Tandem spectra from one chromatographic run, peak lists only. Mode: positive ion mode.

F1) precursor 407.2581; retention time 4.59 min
mz[407.254] = 1000; mz[121.039] = 208; mz[93.044] = 113; mz[139.050] = 113; mz[109.105] = 46; mz[217.151] = 41; mz[405.252] = 41; mz[140.047] = 39; mz[387.223] = 39; mz[93.069] = 38; mz[161.085] = 38; mz[251.204] = 38; mz[399.183] = 38; mz[107.085] = 36; mz[123.078] = 36; mz[192.140] = 36; mz[193.150] = 36; mz[365.130] = 36; mz[262.228] = 34; mz[263.169] = 34; mz[338.150] = 34; mz[353.246] = 34; mz[385.144] = 34; mz[149.102] = 33; mz[149.128] = 33; mz[281.197] = 33; mz[405.262] = 31; mz[309.142] = 29.

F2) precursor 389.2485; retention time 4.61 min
mz[389.244] = 1000; mz[139.051] = 170; mz[121.040] = 74; mz[122.048] = 57; mz[101.065] = 54; mz[110.063] = 50; mz[177.073] = 46; mz[260.145] = 46; mz[170.062] = 44; mz[243.115] = 44; mz[95.057] = 43; mz[97.028] = 43; mz[131.083] = 43; mz[158.102] = 43; mz[305.171] = 43; mz[135.078] = 41; mz[187.095] = 41; mz[231.136] = 41; mz[387.225] = 41; mz[97.965] = 39; mz[147.057] = 39; mz[153.129] = 39; mz[165.125] = 39; mz[176.109] = 39; mz[282.071] = 39; mz[178.117] = 37; mz[259.127] = 37; mz[363.231] = 37.

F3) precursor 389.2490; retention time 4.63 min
mz[389.243] = 1000; mz[139.049] = 134; mz[121.040] = 110; mz[201.118] = 102; mz[149.024] = 72; mz[153.124] = 54; mz[250.152] = 54; mz[387.193] = 54; mz[371.280] = 50; mz[387.225] = 50; mz[193.117] = 48; mz[337.095] = 48; mz[93.069] = 46; mz[119.082] = 46; mz[135.081] = 46; mz[141.089] = 46; mz[331.119] = 46; mz[371.234] = 46; mz[130.065] = 44; mz[131.083] = 44; mz[229.110] = 44; mz[245.138] = 44; mz[250.231] = 44; mz[134.105] = 42; mz[154.098] = 42; mz[215.169] = 42; mz[243.115] = 42; mz[282.124] = 42.

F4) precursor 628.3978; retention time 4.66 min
mz[269.246] = 1000; mz[287.258] = 563; mz[163.059] = 355; mz[325.112] = 176; mz[143.106] = 139; mz[316.283] = 118; mz[577.619] = 114; mz[628.389] = 114; mz[317.179] = 106; mz[145.051] = 98; mz[271.269] = 98; mz[250.263] = 94; mz[383.192] = 94; mz[391.218] = 94; mz[398.203] = 94; mz[233.220] = 90; mz[234.227] = 90; mz[299.227] = 90; mz[111.077] = 86; mz[123.112] = 86; mz[229.067] = 86; mz[265.147] = 86; mz[325.197] = 86; mz[351.157] = 86; mz[353.175] = 86; mz[508.384] = 86; mz[157.126] = 82; mz[197.228] = 82.

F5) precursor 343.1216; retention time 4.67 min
mz[343.118] = 1000; mz[240.232] = 106; mz[163.076] = 69; mz[153.018] = 52; mz[285.075] = 44; mz[214.061] = 42; mz[242.050] = 42; mz[266.056] = 41; mz[256.073] = 40; mz[241.237] = 38; mz[239.070] = 34; mz[135.043] = 33; mz[284.065] = 31; mz[105.037] = 30; mz[328.096] = 29; mz[270.057] = 28; mz[313.073] = 27; mz[122.033] = 26; mz[125.024] = 26; mz[178.998] = 26; mz[267.069] = 26; mz[199.026] = 25; mz[310.048] = 25; mz[311.050] = 25; mz[257.078] = 23; mz[281.084] = 22; mz[325.070] = 22; mz[253.081] = 20.

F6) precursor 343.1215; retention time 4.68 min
mz[343.118] = 1000; mz[240.232] = 275; mz[329.094] = 164; mz[163.074] = 161; mz[153.022] = 138; mz[242.242] = 125; mz[289.188] = 115; mz[341.228] = 98; mz[135.045] = 89; mz[221.062] = 89; mz[239.071] = 89; mz[171.142] = 85; mz[282.053] = 85; mz[277.727] = 82; mz[281.082] = 82; mz[137.136] = 79; mz[181.064] = 79; mz[271.127] = 79; mz[299.251] = 79; mz[226.218] = 75; mz[145.106] = 72; mz[186.136] = 72; mz[278.002] = 72; mz[310.305] = 72; mz[139.070] = 69; mz[155.096] = 69; mz[266.059] = 69; mz[95.088] = 66.

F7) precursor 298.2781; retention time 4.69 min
mz[280.263] = 1000; mz[298.274] = 390; mz[281.265] = 287; mz[257.250] = 241; mz[250.249] = 189; mz[239.235] = 125; mz[123.114] = 113; mz[262.256] = 104; mz[240.233] = 98; mz[276.266] = 79; mz[145.070] = 76; mz[148.122] = 76; mz[109.082] = 70; mz[125.138] = 70; mz[243.202] = 70; mz[256.156] = 70; mz[289.140] = 70; mz[95.090] = 67; mz[197.007] = 67; mz[95.049] = 64; mz[193.175] = 64; mz[238.262] = 64; mz[242.780] = 64; mz[275.253] = 64; mz[179.108] = 61; mz[243.028] = 61; mz[247.140] = 61; mz[248.241] = 61.

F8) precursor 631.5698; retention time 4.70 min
mz[316.285] = 1000; mz[280.264] = 312; mz[317.286] = 226; mz[298.274] = 181; mz[299.273] = 99; mz[281.264] = 67; mz[250.253] = 60; mz[318.283] = 57; mz[284.148] = 39; mz[613.346] = 39; mz[629.381] = 38; mz[260.237] = 36; mz[363.191] = 34; mz[197.195] = 33; mz[191.071] = 32; mz[249.194] = 32; mz[173.127] = 31; mz[278.247] = 31; mz[315.197] = 29; mz[340.278] = 29; mz[169.085] = 27; mz[263.240] = 26; mz[267.164] = 26; mz[317.169] = 26; mz[237.138] = 25; mz[291.128] = 25; mz[575.330] = 25; mz[155.039] = 24.

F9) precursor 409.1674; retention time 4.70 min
mz[409.163] = 1000; mz[407.253] = 146; mz[151.077] = 107; mz[380.686] = 92; mz[311.185] = 88; mz[294.186] = 84; mz[390.162] = 80; mz[368.210] = 77; mz[406.221] = 77; mz[141.018] = 73; mz[267.109] = 73; mz[308.141] = 73; mz[341.243] = 73; mz[406.265] = 73.

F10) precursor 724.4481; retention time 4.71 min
mz[409.163] = 1000; mz[410.166] = 376; mz[316.284] = 139; mz[261.064] = 67; mz[288.281] = 65; mz[411.158] = 57; mz[696.314] = 45; mz[422.216] = 43; mz[489.990] = 43; mz[299.288] = 40; mz[334.290] = 40; mz[143.051] = 38; mz[330.278] = 38; mz[393.256] = 38; mz[591.810] = 38; mz[195.965] = 36; mz[687.423] = 36; mz[119.087] = 34; mz[254.076] = 34; mz[334.322] = 34; mz[336.314] = 34; mz[338.258] = 34; mz[408.179] = 34; mz[441.112] = 34; mz[590.162] = 34; mz[609.305] = 34; mz[283.127] = 33; mz[298.117] = 33.

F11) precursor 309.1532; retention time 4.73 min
mz[137.060] = 1000; mz[255.098] = 1000; mz[267.100] = 982; mz[277.119] = 911; mz[249.126] = 768; mz[162.069] = 750; mz[133.064] = 714; mz[179.080] = 714; mz[163.074] = 696; mz[128.061] = 678; mz[235.075] = 661; mz[119.044] = 625; mz[163.052] = 607; mz[207.077] = 607; mz[107.051] = 536; mz[141.074] = 482; mz[229.086] = 482; mz[295.920] = 482; mz[177.126] = 464; mz[179.111] = 464; mz[225.053] = 464; mz[103.054] = 446; mz[144.104] = 446; mz[195.139] = 446; mz[250.096] = 446; mz[130.036] = 429; mz[176.082] = 429; mz[216.118] = 429.

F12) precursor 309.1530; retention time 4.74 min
mz[309.148] = 1000; mz[162.065] = 464; mz[161.059] = 272; mz[145.065] = 230; mz[147.079] = 226; mz[277.119] = 222; mz[235.075] = 218; mz[137.060] = 184; mz[291.201] = 184; mz[249.129] = 180; mz[256.107] = 159; mz[289.189] = 159; mz[119.049] = 155; mz[177.090] = 151; mz[147.040] = 142; mz[281.154] = 138; mz[165.066] = 134; mz[201.088] = 125; mz[133.061] = 121; mz[203.115] = 117; mz[127.061] = 113; mz[247.997] = 113; mz[270.208] = 113; mz[120.054] = 109; mz[178.080] = 109; mz[179.108] = 109; mz[194.094] = 109; mz[127.077] = 105.

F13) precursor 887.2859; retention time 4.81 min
mz[455.131] = 1000; mz[456.135] = 192; mz[425.088] = 123; mz[457.135] = 92; mz[457.284] = 91; mz[426.083] = 67; mz[440.116] = 53; mz[183.027] = 49; mz[474.157] = 49; mz[514.214] = 49; mz[473.150] = 47; mz[505.317] = 47; mz[441.246] = 45; mz[772.432] = 45; mz[145.101] = 43; mz[185.093] = 43; mz[457.250] = 43; mz[200.035] = 40; mz[485.283] = 40; mz[695.311] = 40; mz[383.206] = 38; mz[437.196] = 38; mz[451.240] = 38; mz[455.201] = 38; mz[457.075] = 38; mz[235.155] = 36; mz[405.236] = 36; mz[454.256] = 36.

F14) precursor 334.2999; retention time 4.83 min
mz[334.295] = 1000; mz[316.284] = 434; mz[149.059] = 135; mz[317.293] = 100; mz[299.275] = 61; mz[250.253] = 56; mz[280.265] = 51; mz[298.270] = 45; mz[299.299] = 45; mz[243.149] = 41; mz[261.221] = 41; mz[281.258] = 39; mz[332.316] = 37; mz[157.028] = 34; mz[120.082] = 32; mz[143.001] = 31; mz[203.103] = 31; mz[287.260] = 31; mz[329.209] = 31; mz[143.108] = 30; mz[189.009] = 30; mz[205.086] = 30; mz[105.034] = 28; mz[150.062] = 28; mz[163.146] = 28; mz[185.128] = 28; mz[225.223] = 28; mz[249.150] = 28.

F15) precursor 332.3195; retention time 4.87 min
mz[332.316] = 1000; mz[98.984] = 175; mz[149.059] = 141; mz[105.033] = 110; mz[279.238] = 97; mz[120.064] = 73; mz[118.086] = 71; mz[265.276] = 68; mz[295.287] = 65; mz[218.191] = 63; mz[131.088] = 60; mz[150.069] = 60; mz[211.203] = 60; mz[312.048] = 58; mz[135.076] = 55; mz[316.264] = 55; mz[316.292] = 55; mz[294.272] = 52; mz[109.103] = 50; mz[123.118] = 50; mz[181.121] = 50; mz[212.982] = 50; mz[223.092] = 50; mz[231.856] = 50; mz[254.983] = 50; mz[298.279] = 50; mz[313.254] = 50; mz[320.854] = 50.

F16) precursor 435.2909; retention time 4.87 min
mz[139.049] = 1000; mz[121.039] = 694; mz[188.110] = 551; mz[189.050] = 551; mz[415.336] = 531; mz[136.905] = 511; mz[303.195] = 511; mz[176.996] = 490; mz[227.133] = 490; mz[243.059] = 490; mz[163.146] = 469; mz[178.078] = 469; mz[182.092] = 469; mz[334.210] = 469; mz[137.040] = 449; mz[140.054] = 449; mz[217.081] = 449; mz[367.146] = 449; mz[371.141] = 449; mz[433.275] = 449; mz[93.042] = 429; mz[399.231] = 429; mz[416.284] = 429; mz[331.210] = 408; mz[98.069] = 388; mz[295.168] = 388; mz[308.155] = 388; mz[318.235] = 388.

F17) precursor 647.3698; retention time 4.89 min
mz[647.362] = 1000; mz[485.308] = 225; mz[203.053] = 157; mz[365.102] = 126; mz[611.349] = 107; mz[337.119] = 99; mz[347.096] = 96; mz[609.341] = 88; mz[304.285] = 80; mz[330.300] = 80; mz[486.315] = 74; mz[637.569] = 74; mz[567.353] = 71; mz[163.062] = 66; mz[245.070] = 66; mz[542.291] = 66; mz[574.312] = 66; mz[630.338] = 66; mz[127.074] = 63; mz[321.200] = 63; mz[325.253] = 63; mz[401.222] = 63; mz[284.270] = 60; mz[314.257] = 60; mz[326.272] = 60; mz[470.300] = 60; mz[512.588] = 60; mz[521.162] = 60.

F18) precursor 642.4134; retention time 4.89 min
mz[283.262] = 1000; mz[163.060] = 263; mz[301.275] = 201; mz[284.266] = 185; mz[325.116] = 156; mz[207.113] = 107; mz[331.305] = 89; mz[265.246] = 86; mz[439.048] = 86; mz[463.322] = 72; mz[577.322] = 72; mz[200.072] = 70; mz[302.277] = 70; mz[639.377] = 70; mz[97.032] = 67; mz[112.049] = 67; mz[274.261] = 64; mz[330.301] = 64; mz[97.103] = 62; mz[125.098] = 62; mz[309.192] = 62; mz[325.158] = 62; mz[476.173] = 62; mz[111.081] = 59; mz[265.134] = 59; mz[340.204] = 59; mz[341.235] = 59; mz[133.046] = 56.

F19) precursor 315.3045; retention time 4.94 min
mz[315.301] = 1000; mz[254.249] = 588; mz[298.273] = 307; mz[149.059] = 145; mz[255.254] = 122; mz[280.267] = 109; mz[135.118] = 100; mz[279.198] = 83; mz[105.032] = 69; mz[299.274] = 69; mz[125.095] = 64; mz[205.158] = 64; mz[268.262] = 62; mz[106.050] = 54; mz[200.123] = 47; mz[260.201] = 47; mz[95.084] = 45; mz[253.158] = 44; mz[121.105] = 42; mz[203.172] = 42; mz[226.216] = 42; mz[292.218] = 42; mz[169.052] = 40; mz[217.196] = 40; mz[241.166] = 40; mz[313.159] = 40; mz[98.061] = 38; mz[120.086] = 38.

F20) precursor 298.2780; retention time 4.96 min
mz[280.263] = 1000; mz[257.245] = 381; mz[281.265] = 248; mz[163.074] = 140; mz[258.252] = 125; mz[262.252] = 110; mz[239.165] = 108; mz[250.252] = 98; mz[101.059] = 88; mz[117.089] = 81; mz[240.235] = 79; mz[275.256] = 77; mz[283.174] = 77; mz[165.163] = 75; mz[141.087] = 73; mz[282.270] = 67; mz[121.098] = 60; mz[205.086] = 56; mz[282.159] = 54; mz[280.184] = 52; mz[290.156] = 52; mz[163.145] = 50; mz[109.103] = 48; mz[159.136] = 48; mz[222.122] = 48; mz[251.238] = 48; mz[266.067] = 48; mz[106.039] = 46.

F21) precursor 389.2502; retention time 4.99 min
mz[121.038] = 1000; mz[371.227] = 968; mz[149.023] = 635; mz[217.145] = 508; mz[189.167] = 476; mz[372.238] = 460; mz[289.197] = 429; mz[93.042] = 397; mz[131.090] = 397; mz[387.258] = 397; mz[111.076] = 381; mz[183.143] = 381; mz[139.044] = 365; mz[323.273] = 365; mz[367.115] = 365; mz[181.085] = 349; mz[209.094] = 349; mz[253.212] = 333; mz[316.199] = 333; mz[387.177] = 333; mz[109.979] = 317; mz[203.058] = 317; mz[381.194] = 317; mz[147.115] = 302; mz[229.124] = 302; mz[293.218] = 302; mz[315.181] = 302; mz[370.229] = 302.

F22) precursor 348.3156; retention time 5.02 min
mz[348.311] = 1000; mz[330.299] = 336; mz[312.288] = 80; mz[294.280] = 76; mz[237.108] = 61; mz[330.195] = 61; mz[97.969] = 57; mz[265.121] = 57; mz[251.201] = 54; mz[287.159] = 54; mz[109.099] = 52; mz[150.098] = 52; mz[193.123] = 52; mz[331.303] = 52; mz[120.064] = 50; mz[147.115] = 50; mz[151.112] = 50; mz[165.135] = 50; mz[121.064] = 47; mz[123.118] = 47; mz[165.053] = 47; mz[191.149] = 47; mz[262.051] = 47; mz[271.254] = 47; mz[290.138] = 47; mz[113.059] = 45; mz[115.053] = 45; mz[247.115] = 45.

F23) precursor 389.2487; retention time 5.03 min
mz[371.234] = 1000; mz[149.023] = 884; mz[111.053] = 605; mz[93.070] = 558; mz[160.091] = 535; mz[260.085] = 535; mz[226.951] = 512; mz[387.181] = 512; mz[187.103] = 488; mz[288.154] = 488; mz[353.265] = 488; mz[386.362] = 488; mz[163.004] = 465; mz[175.084] = 465; mz[329.090] = 465; mz[163.075] = 442; mz[202.028] = 442; mz[298.281] = 442; mz[299.275] = 442; mz[312.259] = 442; mz[387.326] = 442; mz[329.219] = 419; mz[387.257] = 419; mz[121.039] = 372; mz[372.233] = 349.

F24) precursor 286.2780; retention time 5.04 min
mz[268.264] = 1000; mz[269.267] = 134; mz[238.253] = 104; mz[250.252] = 46; mz[270.268] = 21.

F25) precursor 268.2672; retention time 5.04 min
mz[268.264] = 1000; mz[229.216] = 165; mz[238.252] = 148; mz[250.251] = 134; mz[251.252] = 109; mz[107.084] = 70; mz[95.089] = 67; mz[113.061] = 64; mz[113.099] = 62; mz[142.014] = 62; mz[191.114] = 62; mz[93.069] = 59; mz[95.049] = 59; mz[121.098] = 59; mz[143.111] = 59; mz[194.132] = 59; mz[215.179] = 59; mz[239.249] = 59; mz[149.099] = 56; mz[248.000] = 56; mz[249.065] = 56; mz[251.040] = 56; mz[155.099] = 53; mz[225.040] = 53; mz[235.204] = 53; mz[109.096] = 48; mz[224.230] = 48; mz[266.144] = 39.

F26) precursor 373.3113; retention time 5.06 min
mz[254.247] = 1000; mz[255.250] = 118; mz[327.300] = 80; mz[346.226] = 38; mz[119.921] = 37; mz[120.066] = 33; mz[169.124] = 31; mz[227.115] = 31; mz[243.178] = 30; mz[91.054] = 28; mz[163.075] = 28; mz[254.319] = 28; mz[257.261] = 28; mz[295.230] = 28; mz[356.277] = 28; mz[371.172] = 28; mz[146.081] = 27; mz[163.120] = 27; mz[179.023] = 27; mz[183.180] = 27; mz[241.101] = 27; mz[319.232] = 27; mz[336.285] = 24.

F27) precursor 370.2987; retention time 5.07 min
mz[254.248] = 1000; mz[370.297] = 148; mz[255.247] = 42; mz[356.210] = 35; mz[311.216] = 29; mz[259.240] = 27; mz[203.191] = 24; mz[263.204] = 23; mz[114.110] = 22; mz[159.982] = 22; mz[185.026] = 22; mz[315.266] = 22; mz[141.099] = 21; mz[230.122] = 21; mz[130.067] = 20; mz[245.223] = 20; mz[297.163] = 20.

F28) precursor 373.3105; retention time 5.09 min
mz[254.249] = 1000; mz[255.250] = 402; mz[356.211] = 289; mz[256.262] = 122; mz[371.240] = 108; mz[340.183] = 85; mz[321.182] = 74; mz[340.252] = 65; mz[341.191] = 65; mz[245.218] = 62; mz[109.101] = 59; mz[310.025] = 59; mz[370.369] = 59; mz[176.148] = 57; mz[357.210] = 57; mz[95.047] = 54; mz[190.117] = 54; mz[287.156] = 54; mz[311.276] = 54; mz[339.208] = 54; mz[331.187] = 48; mz[328.192] = 45; mz[353.185] = 45; mz[277.222] = 42; mz[251.160] = 37; mz[254.162] = 37.

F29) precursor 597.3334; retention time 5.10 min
mz[595.345] = 1000; mz[399.272] = 906; mz[381.265] = 622; mz[426.241] = 453; mz[527.386] = 453; mz[577.313] = 453; mz[133.103] = 415; mz[255.231] = 415; mz[520.332] = 415; mz[555.375] = 415; mz[115.055] = 396; mz[177.113] = 396; mz[318.189] = 396; mz[342.239] = 396; mz[417.344] = 396; mz[206.110] = 377; mz[371.234] = 377; mz[205.063] = 358; mz[253.149] = 358; mz[427.321] = 358; mz[336.171] = 321; mz[547.378] = 302.

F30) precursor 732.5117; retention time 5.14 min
mz[318.300] = 1000; mz[319.302] = 224; mz[316.321] = 102; mz[282.281] = 78; mz[300.291] = 71; mz[437.187] = 42; mz[270.275] = 33; mz[252.269] = 31; mz[271.287] = 30; mz[317.325] = 29; mz[254.288] = 23; mz[301.289] = 22; mz[264.266] = 21; mz[320.301] = 21.

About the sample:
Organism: Homo sapiens
Mass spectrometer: maXis
Preparation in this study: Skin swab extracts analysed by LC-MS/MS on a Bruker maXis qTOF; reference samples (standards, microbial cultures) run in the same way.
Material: skin swab
Data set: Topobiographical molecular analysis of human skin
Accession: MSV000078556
